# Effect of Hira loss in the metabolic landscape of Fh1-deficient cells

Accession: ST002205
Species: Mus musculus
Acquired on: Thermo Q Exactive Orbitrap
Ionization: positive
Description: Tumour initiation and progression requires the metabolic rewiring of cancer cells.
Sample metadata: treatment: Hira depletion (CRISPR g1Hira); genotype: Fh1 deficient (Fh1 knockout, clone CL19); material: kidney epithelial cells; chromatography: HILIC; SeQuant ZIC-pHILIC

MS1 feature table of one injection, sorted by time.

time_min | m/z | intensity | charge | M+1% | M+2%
16.97 | 562.776 | 4.6e5 | - | - | -
16.97 | 346.850 | 4.5e5 | - | - | -
16.97 | 374.827 | 4.0e5 | - | - | -
16.97 | 618.768 | 3.6e5 | - | - | -
16.97 | 534.760 | 3.6e5 | - | - | -
16.97 | 272.033 | 3.4e5 | - | - | -
16.97 | 498.829 | 3.3e5 | - | - | -
16.97 | 848.732 | 3.0e5 | - | - | -
16.97 | 742.768 | 2.9e5 | - | - | -
16.97 | 414.820 | 2.9e5 | - | - | -
16.97 | 242.878 | 2.8e5 | - | - | -
16.97 | 582.811 | 2.6e5 | - | - | -
16.97 | 724.731 | 2.5e5 | - | - | -
16.97 | 786.732 | 2.5e5 | - | - | -
16.97 | 640.750 | 2.5e5 | - | - | -
16.97 | 578.749 | 2.4e5 | - | - | -
16.97 | 520.811 | 2.2e5 | - | - | -
16.97 | 230.908 | 2.2e5 | - | - | -
16.97 | 662.732 | 2.2e5 | - | - | -
16.99 | 202.892 | 1.3e6 | - | - | -
16.99 | 244.883 | 1.1e6 | - | - | -
16.99 | 80.954 | 1.0e6 | - | - | -
16.99 | 428.796 | 7.4e5 | - | - | -
16.99 | 596.786 | 6.5e5 | - | - | -
16.99 | 680.768 | 6.3e5 | - | - | -
16.99 | 240.886 | 4.9e5 | - | - | -
16.99 | 534.786 | 4.7e5 | - | - | -
16.99 | 556.768 | 3.9e5 | - | - | -
16.99 | 324.830 | 3.5e5 | - | - | -
16.99 | 764.750 | 3.2e5 | - | - | -
16.99 | 480.792 | 2.9e5 | - | - | -
16.99 | 490.822 | 2.9e5 | - | - | -
16.99 | 696.742 | 2.6e5 | - | - | -
16.99 | 286.874 | 2.5e5 | - | - | -
16.99 | 226.910 | 2.5e5 | - | - | -
16.99 | 282.870 | 2.1e5 | - | - | -
17.00 | 322.832 | 1.6e6 | - | - | -
17.00 | 284.876 | 1.3e6 | - | - | -
17.00 | 366.822 | 1.2e6 | - | - | -
17.00 | 388.803 | 1.1e6 | - | - | -
